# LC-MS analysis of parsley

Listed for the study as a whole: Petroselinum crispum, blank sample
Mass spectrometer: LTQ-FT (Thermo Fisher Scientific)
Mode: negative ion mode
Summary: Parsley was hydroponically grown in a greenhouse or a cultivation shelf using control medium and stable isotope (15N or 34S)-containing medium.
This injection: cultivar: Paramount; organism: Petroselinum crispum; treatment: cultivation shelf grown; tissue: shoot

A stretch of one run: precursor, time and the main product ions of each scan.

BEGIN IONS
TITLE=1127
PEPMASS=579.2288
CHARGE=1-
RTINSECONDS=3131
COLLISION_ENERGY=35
168.066 16
203.257 15
208.065 17
315.098 16
333.692 16
338.355 25
394.855 35
517.474 18
518.098 29
518.840 40
519.216 100
520.720 34
520.970 35
530.583 15
546.086 17
560.332 76
562.077 84
562.959 55
END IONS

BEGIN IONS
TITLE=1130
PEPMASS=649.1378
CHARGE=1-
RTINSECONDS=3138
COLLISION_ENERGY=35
313.072 17
411.087 10
473.276 100
517.474 9
517.722 39
518.468 19
519.219 26
519.593 18
520.100 11
520.335 11
534.487 10
562.082 17
562.526 9
562.961 30
563.846 24
610.574 17
612.652 36
614.747 21
END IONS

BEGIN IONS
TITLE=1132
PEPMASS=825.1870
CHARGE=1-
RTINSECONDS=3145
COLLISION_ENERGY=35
299.842 34
481.135 46
483.728 65
484.893 26
505.994 34
517.719 100
518.466 46
519.219 44
520.722 30
560.320 60
561.198 47
610.272 25
610.567 43
612.656 88
614.223 30
614.750 45
673.227 66
690.936 44
END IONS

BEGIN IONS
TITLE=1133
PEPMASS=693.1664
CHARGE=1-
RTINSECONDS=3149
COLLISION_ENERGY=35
261.170 31
479.852 35
480.170 38
480.907 25
481.135 46
483.729 41
552.790 29
560.327 52
560.756 38
561.198 53
561.637 29
562.079 100
562.955 88
563.840 49
612.652 46
614.166 41
675.759 43
690.975 64
END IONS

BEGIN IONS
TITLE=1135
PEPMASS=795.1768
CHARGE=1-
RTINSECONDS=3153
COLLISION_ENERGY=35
327.746 31
354.887 29
450.224 25
458.085 34
458.344 24
516.732 26
519.217 100
562.958 57
563.841 71
610.573 61
614.197 42
615.803 45
690.984 73
717.875 23
747.878 41
748.648 57
750.211 59
762.138 23
END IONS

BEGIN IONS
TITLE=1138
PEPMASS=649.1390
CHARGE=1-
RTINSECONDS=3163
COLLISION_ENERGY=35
313.072 6
394.850 4
473.277 52
474.281 11
483.729 6
517.350 4
519.216 10
561.255 26
562.077 8
562.960 9
563.838 6
589.159 19
605.153 100
607.166 15
614.208 10
631.297 8
END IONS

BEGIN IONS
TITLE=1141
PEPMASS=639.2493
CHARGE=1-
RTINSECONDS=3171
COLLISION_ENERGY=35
298.142 30
482.102 31
483.082 40
517.721 74
518.844 31
519.217 100
520.221 37
552.310 30
560.325 55
561.195 62
562.081 76
562.961 94
563.844 56
610.571 66
612.653 86
613.692 28
614.224 45
615.804 28
END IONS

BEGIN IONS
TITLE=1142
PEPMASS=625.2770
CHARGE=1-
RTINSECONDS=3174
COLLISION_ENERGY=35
481.229 98
523.240 100
563.271 19
END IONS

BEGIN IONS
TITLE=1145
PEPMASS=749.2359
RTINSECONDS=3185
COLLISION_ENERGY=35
273.995 27
299.056 82
343.695 28
425.208 46
518.841 45
519.216 78
520.487 32
520.722 32
559.462 29
560.327 60
561.205 100
562.078 89
562.959 92
563.842 69
614.186 53
615.574 35
671.957 69
675.752 57
END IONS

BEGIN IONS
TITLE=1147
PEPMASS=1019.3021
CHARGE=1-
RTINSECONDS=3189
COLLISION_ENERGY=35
275.860 28
518.098 38
518.475 31
519.218 100
560.326 40
562.077 79
562.960 96
563.844 49
610.575 62
614.185 88
614.747 100
677.033 61
690.958 83
839.178 41
898.533 31
959.690 83
962.270 66
967.431 55
END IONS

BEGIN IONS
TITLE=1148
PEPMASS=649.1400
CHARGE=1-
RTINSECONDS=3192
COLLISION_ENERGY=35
292.146 16
357.102 13
381.229 18
432.059 12
456.715 14
473.276 100
482.426 12
483.726 32
516.228 22
517.353 19
518.466 21
520.210 19
560.326 25
561.647 13
562.078 56
563.841 30
610.576 25
614.190 51
END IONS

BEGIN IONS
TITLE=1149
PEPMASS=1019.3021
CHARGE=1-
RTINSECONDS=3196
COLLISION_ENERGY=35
486.788 23
519.218 100
519.342 23
561.193 33
562.080 77
562.955 42
612.653 89
614.177 71
615.797 31
690.944 56
744.158 31
826.064 22
839.167 33
839.316 26
962.263 38
964.834 99
966.111 28
967.423 34
END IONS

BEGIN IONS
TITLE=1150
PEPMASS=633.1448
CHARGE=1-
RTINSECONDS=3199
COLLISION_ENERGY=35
254.812 27
254.828 27
479.402 30
483.723 60
516.975 67
517.350 28
519.971 27
520.218 35
520.343 31
541.491 43
560.330 73
561.204 70
562.959 63
563.840 81
590.851 28
610.575 62
612.655 44
614.750 100
END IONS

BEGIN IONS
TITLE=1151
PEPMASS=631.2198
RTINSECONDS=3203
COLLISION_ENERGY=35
221.082 14
405.120 11
469.136 100
483.722 11
487.124 34
516.977 24
518.469 9
519.213 16
529.139 15
560.327 9
561.206 17
562.077 34
562.957 21
563.839 13
569.166 25
610.568 10
614.745 21
615.804 13
END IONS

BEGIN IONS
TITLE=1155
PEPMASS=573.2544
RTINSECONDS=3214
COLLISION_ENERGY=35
519.217 5
529.135 100
562.077 4
END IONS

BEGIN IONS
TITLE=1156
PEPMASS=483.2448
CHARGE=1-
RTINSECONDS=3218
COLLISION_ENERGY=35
437.239 100
END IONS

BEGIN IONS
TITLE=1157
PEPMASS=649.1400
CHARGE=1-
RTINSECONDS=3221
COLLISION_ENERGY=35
177.221 21
188.977 18
219.096 19
251.318 18
395.462 26
449.381 27
450.784 18
482.106 36
517.723 100
518.091 24
519.461 27
519.594 21
559.448 34
561.200 43
561.642 34
562.955 71
612.651 65
614.742 59
END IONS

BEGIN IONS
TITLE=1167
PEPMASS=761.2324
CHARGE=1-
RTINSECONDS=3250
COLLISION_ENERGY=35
269.046 25
587.142 100
605.152 42
701.213 5
719.221 29
END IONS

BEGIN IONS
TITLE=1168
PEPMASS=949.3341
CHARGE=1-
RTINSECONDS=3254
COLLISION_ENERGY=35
480.168 14
482.429 20
516.914 10
516.977 32
517.720 47
517.899 10
518.836 20
561.643 12
562.079 32
562.957 44
564.298 11
595.544 15
610.573 19
614.229 17
690.963 12
750.216 42
846.091 27
905.351 100
END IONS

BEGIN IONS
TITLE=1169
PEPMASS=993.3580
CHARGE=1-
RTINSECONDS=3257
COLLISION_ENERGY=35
481.139 55
483.727 42
516.977 78
518.093 38
518.476 51
562.079 84
562.957 62
563.843 44
612.655 85
614.744 78
615.793 42
677.026 53
691.005 100
747.098 87
750.218 92
948.345 54
962.260 98
967.439 94
END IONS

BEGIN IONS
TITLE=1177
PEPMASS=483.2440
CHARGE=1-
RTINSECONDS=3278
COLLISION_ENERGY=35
437.238 100
END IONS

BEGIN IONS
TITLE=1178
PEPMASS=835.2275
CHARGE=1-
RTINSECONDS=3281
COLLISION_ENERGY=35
449.944 8
483.075 8
517.605 4
517.722 5
520.967 5
562.959 16
570.632 5
677.028 12
690.953 11
699.088 4
789.670 7
791.243 100
END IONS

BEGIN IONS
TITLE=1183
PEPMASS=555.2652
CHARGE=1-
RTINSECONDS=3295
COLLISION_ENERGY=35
148.044 15
206.826 16
222.936 23
258.205 17
258.214 17
258.243 20
312.253 17
312.275 17
407.700 15
407.788 16
407.885 20
516.973 100
518.849 49
519.095 26
519.467 30
519.963 22
520.098 33
520.408 16
END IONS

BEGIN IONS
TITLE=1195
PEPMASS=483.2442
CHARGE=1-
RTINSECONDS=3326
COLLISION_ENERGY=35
193.226 66
211.753 88
228.844 64
228.852 68
255.997 68
256.018 71
327.743 100
339.780 93
368.445 77
374.790 57
393.759 63
413.285 62
427.954 59
428.100 59
431.683 57
439.100 60
466.254 72
467.085 60
END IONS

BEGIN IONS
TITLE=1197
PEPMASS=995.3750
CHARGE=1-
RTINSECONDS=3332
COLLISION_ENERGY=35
481.134 61
483.728 35
516.978 77
517.723 100
560.326 46
563.840 71
610.578 34
612.655 61
615.807 35
675.770 42
690.956 70
748.652 63
750.206 52
839.173 44
846.088 45
959.697 49
964.830 50
967.432 68
END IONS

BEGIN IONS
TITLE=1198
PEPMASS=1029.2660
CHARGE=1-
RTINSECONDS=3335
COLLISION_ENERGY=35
325.152 29
481.141 41
516.292 30
517.482 27
519.218 98
562.960 100
563.840 56
610.573 56
612.649 42
615.796 45
676.559 29
677.037 58
690.943 75
750.219 50
826.958 27
959.713 56
962.243 45
966.137 39
END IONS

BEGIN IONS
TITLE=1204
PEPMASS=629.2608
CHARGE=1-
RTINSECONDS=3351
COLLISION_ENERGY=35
192.064 22
248.995 19
348.182 21
348.334 20
480.495 24
481.141 54
483.727 52
502.503 50
516.980 62
517.348 26
519.211 38
560.325 37
562.956 58
563.842 65
610.570 59
611.606 39
613.693 31
614.744 100
END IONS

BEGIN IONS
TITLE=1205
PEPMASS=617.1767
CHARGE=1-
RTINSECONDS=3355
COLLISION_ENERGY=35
325.155 26
429.145 37
471.133 35
472.130 36
473.134 100
481.136 40
483.725 32
515.147 44
515.759 24
516.730 25
516.977 70
519.215 67
540.802 25
562.076 77
562.956 51
610.569 34
612.652 57
614.747 53
END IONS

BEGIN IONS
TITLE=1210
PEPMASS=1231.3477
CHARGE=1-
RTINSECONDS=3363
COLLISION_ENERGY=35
480.498 38
481.138 40
483.727 34
502.417 22
502.515 35
519.596 35
520.723 33
610.576 59
612.656 82
614.179 50
677.033 59
690.954 67
826.817 23
959.692 69
962.259 94
964.850 100
967.439 65
1127.672 38
END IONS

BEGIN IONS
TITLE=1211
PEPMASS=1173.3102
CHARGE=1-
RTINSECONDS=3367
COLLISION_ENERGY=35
378.781 28
479.852 39
480.496 44
483.726 46
516.980 70
519.216 67
520.982 23
610.495 25
610.577 46
612.654 100
613.305 27
613.705 43
614.190 80
614.748 81
690.957 48
839.176 48
847.086 46
1124.165 52
END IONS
